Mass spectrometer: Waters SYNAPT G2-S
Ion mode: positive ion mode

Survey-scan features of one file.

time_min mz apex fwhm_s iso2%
2.11 411.200 3.8e2 4 -
2.12 331.136 5.2e3 3 -
2.12 248.090 4.1e3 5 -
2.12 440.189 3.7e3 6 -
2.12 238.144 2.9e3 3 -
2.12 150.091 2.8e3 3 -
2.12 163.112 2.8e3 5 -
2.12 209.153 2.5e3 4 -
2.12 156.066 2.3e3 3 -
2.12 219.102 2.2e3 4 -
2.12 197.117 2.1e3 4 -
2.12 162.092 1.8e3 3 -
2.12 121.101 1.6e3 13 -
2.12 289.069 1.4e3 4 -
2.12 145.101 1.3e3 6 -
2.12 343.137 1.1e3 9 -
2.12 189.092 9.5e2 6 -
2.12 145.050 9.3e2 3 -
2.12 246.115 8.9e2 7 -
2.12 222.111 8.0e2 8 -
2.12 194.118 5.9e2 16 -
2.12 311.163 4.9e2 9 -
2.12 237.111 4.6e2 10 -
2.12 284.092 3.5e2 5 -
2.12 244.155 3.5e2 19 -
2.14 202.097 3.6e3 5 -
2.14 225.160 3.1e3 4 -
2.14 189.102 2.9e3 8 -
2.14 211.144 2.5e3 4 -
2.14 168.102 2.1e3 5 -
2.14 234.149 2.0e3 5 -
2.14 425.178 1.8e3 6 -
2.14 279.170 1.5e3 6 -
2.14 267.123 9.0e2 11 -
2.14 205.097 8.5e2 5 -
2.14 233.118 8.0e2 14 -
2.14 144.102 6.8e2 16 -
2.14 155.071 6.0e2 15 -
2.14 262.110 5.0e2 13 -
2.14 143.086 4.8e2 6 -
2.14 297.184 4.0e2 9 -
2.14 275.140 3.7e2 10 -
2.14 273.131 3.5e2 9 -
2.14 346.222 3.5e2 5 -
2.14 159.080 3.5e2 19 -
2.16 423.198 3.0e3 4 -
2.16 313.119 1.8e3 7 -
2.16 258.113 1.6e3 5 -
2.16 171.101 1.2e3 6 -
2.16 241.143 6.6e2 6 -
2.19 592.296 3.0e3 17 -
2.19 287.091 1.7e3 5 -
2.19 123.117 1.2e3 7 -
2.19 276.123 9.8e2 6 -
2.19 277.117 7.5e2 4 -
2.19 251.089 7.1e2 10 -
2.19 159.117 6.7e2 14 -
2.19 138.092 3.9e2 10 -
2.19 283.169 3.5e2 9 -
2.19 209.080 3.5e2 9 -
2.19 143.106 3.5e2 10 -
2.20 192.102 6.1e3 3 -
2.20 279.134 5.0e3 5 -
2.20 316.212 4.0e3 5 -
2.20 196.095 3.8e3 7 -
2.20 134.096 2.3e3 5 -
2.20 291.101 1.5e3 6 -
2.20 123.081 1.4e3 7 -
2.20 355.173 1.4e3 5 -
2.20 245.095 1.4e3 5 -
2.20 252.121 1.3e3 8 -
2.20 273.076 1.3e3 7 -
2.20 225.149 6.4e2 34 -
2.20 132.102 6.0e2 8 -
2.20 247.132 5.6e2 9 -
2.20 253.142 5.1e2 16 -
2.20 269.135 4.9e2 20 -
2.20 369.147 3.4e2 6 -
2.20 424.162 3.3e2 5 -
2.22 198.112 5.2e3 8 -
2.22 165.091 3.0e3 6 -
2.22 238.144 2.6e3 4 -
2.22 251.139 2.3e3 3 -
2.22 193.086 2.1e3 7 -
2.22 152.107 1.4e3 6 -
2.22 170.118 1.2e3 5 -
2.22 175.112 1.1e3 7 -
2.22 387.126 9.5e2 7 -
2.22 207.101 9.5e2 9 -
2.22 155.107 7.7e2 10 -
2.22 211.096 6.6e2 10 -
2.22 295.152 6.4e2 20 -
2.22 175.076 4.4e2 18 -
2.22 401.178 3.7e2 9 -
2.24 133.101 2.6e3 4 -
2.24 193.122 2.3e3 4 -
2.24 211.133 1.5e3 4 -
2.24 223.095 1.3e3 4 -
2.24 251.126 1.2e3 5 -
2.24 463.254 1.1e3 16 -
2.24 147.117 1.0e3 8 -
2.24 119.086 1.0e3 19 -
2.24 684.213 9.2e2 5 -
2.24 181.050 8.6e2 3 -
2.24 189.127 7.6e2 11 -
2.24 204.102 7.4e2 6 -
2.24 133.065 5.2e2 15 -
2.24 313.214 5.1e2 9 -
2.24 110.061 4.6e2 4 -
2.25 250.144 5.0e3 5 -
2.25 344.152 1.6e3 4 -
2.25 307.117 1.5e3 5 -
2.25 197.118 1.3e3 7 -
2.25 160.076 9.6e2 7 -
2.25 413.175 5.2e2 7 -
2.27 118.065 1.9e3 4 -
2.27 184.097 1.9e3 8 -
2.27 344.207 1.6e3 7 -
2.27 153.090 1.2e3 4 -
2.27 197.081 9.9e2 9 -
2.27 307.075 8.9e2 4 -
2.27 297.076 7.9e2 4 -
2.27 283.165 5.9e2 6 -
2.27 164.070 5.3e2 6 -
2.27 254.138 4.7e2 9 -
2.27 270.170 4.2e2 5 -
2.29 121.029 5.9e3 3 -
2.29 351.137 4.9e3 4 -
2.29 327.202 3.5e3 4 -
2.29 330.227 2.4e3 4 -
2.29 274.107 2.2e3 4 -
2.29 165.127 1.9e3 4 -
2.29 191.107 1.5e3 7 -
2.29 279.132 9.0e2 5 -
2.29 174.092 8.5e2 8 -
2.29 280.116 7.2e2 12 -
2.29 316.122 6.7e2 8 -
2.29 253.119 6.0e2 8 -
2.29 349.121 5.2e2 6 -
2.29 235.108 5.0e2 7 -
2.29 258.133 4.9e2 5 -
2.29 162.022 4.1e2 9 -
2.29 464.256 3.8e2 10 -
2.31 187.087 2.9e3 4 -
2.31 503.121 2.9e3 6 -
2.31 126.066 1.3e3 4 -
2.31 249.111 1.3e3 7 -
2.31 239.126 1.0e3 5 -
2.31 120.044 7.5e2 5 -
2.31 360.150 7.3e2 4 -
2.31 181.122 6.8e2 4 -
2.31 259.107 6.4e2 6 -
2.32 139.074 2.0e3 7 -
2.32 328.212 1.5e3 14 -
2.32 167.070 1.1e3 3 -
2.32 166.123 4.7e2 6 -
2.34 450.139 6.0e3 3 -
2.34 326.196 5.3e3 6 -
2.34 107.049 1.3e3 6 -
2.34 188.107 1.1e3 4 -
2.34 282.132 6.4e2 7 -
2.34 262.017 6.3e2 9 -
2.34 203.107 3.3e2 22 -
2.36 376.150 5.8e3 4 -
2.36 493.145 3.9e3 3 -
2.36 554.221 1.6e3 3 -
2.36 251.139 9.2e2 4 -
2.36 162.091 9.0e2 4 -
2.36 211.170 5.0e2 8 -
2.36 133.065 3.9e2 4 -
2.36 313.145 3.7e2 4 -
2.37 162.055 2.7e3 5 -
2.37 231.080 2.4e3 3 -
2.37 331.137 6.9e2 8 -
2.37 229.121 4.8e2 7 -
2.37 221.079 3.7e2 14 -
2.39 123.117 2.6e3 3 -
2.39 371.131 1.8e3 4 -
2.39 412.143 1.7e3 5 -
2.39 299.091 1.4e3 4 -
2.39 384.075 1.1e3 3 -
2.39 225.124 1.1e3 3 -
2.39 427.193 6.3e2 9 -
2.39 461.107 6.0e2 5 -
2.39 201.124 5.5e2 14 -
2.39 254.104 4.4e2 14 -
2.41 266.137 6.2e3 5 -
2.41 180.138 5.8e3 3 -
2.41 109.101 5.1e3 7 -
2.41 111.081 4.5e3 5 -
2.41 151.112 3.1e3 5 -
2.41 327.177 2.6e3 5 -
2.41 170.081 2.5e3 3 -
2.41 158.081 1.9e3 5 -
2.41 425.178 1.8e3 6 -
2.41 293.148 1.5e3 7 -
2.41 233.153 1.1e3 5 -
2.41 442.171 1.0e3 6 -
2.41 230.077 9.8e2 7 -
2.41 284.092 9.4e2 10 -
